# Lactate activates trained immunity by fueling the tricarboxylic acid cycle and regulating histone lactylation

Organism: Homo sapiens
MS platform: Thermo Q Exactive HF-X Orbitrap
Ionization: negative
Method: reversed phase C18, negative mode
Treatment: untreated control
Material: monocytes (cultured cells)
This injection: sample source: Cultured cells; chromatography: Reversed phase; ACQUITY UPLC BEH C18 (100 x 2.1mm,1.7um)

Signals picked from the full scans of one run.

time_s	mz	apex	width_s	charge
772	146.046	6.8e3	30	-
772	103.004	5.0e4	2	-
772	122.970	1.2e4	2	-
772	71.014	6.4e3	6	-
772	97.960	5.9e3	3	-
772	85.008	5.8e3	4	-
772	128.960	5.0e3	9	-
772	122.907	4.5e4	4	-
772	132.031	1.1e4	6	-
772	138.939	6.2e3	13	-
772	135.030	5.1e3	13	-
773	117.020	6.8e4	5	1
773	98.972	3.5e4	2	-
773	118.942	2.0e4	4	-
773	111.007	1.8e4	3	-
773	73.030	7.3e3	5	-
773	144.978	5.8e3	2	-
773	115.021	5.2e3	5	-
773	133.015	8.6e4	2	-
773	105.020	3.0e4	5	1
773	111.009	2.2e4	10	-
773	147.030	1.8e4	8	-
773	138.988	8.3e3	2	-
773	109.009	8.1e3	3	-
773	91.001	6.8e3	4	-
773	137.007	4.6e3	4	-
773	110.986	5.3e4	4	-
773	108.997	3.2e4	3	-
773	119.035	3.1e4	2	-
773	110.992	1.7e4	3	-
773	115.004	1.4e4	4	1
773	152.979	7.1e3	8	-
773	158.894	5.7e3	6	-
774	123.012	1.0e4	6	-
774	159.894	6.2e3	15	-
774	153.004	5.9e3	5	-
774	112.052	1.2e5	6	-
774	133.015	8.8e4	1	-
774	75.009	8.7e4	13	-
774	103.004	7.2e4	6	-
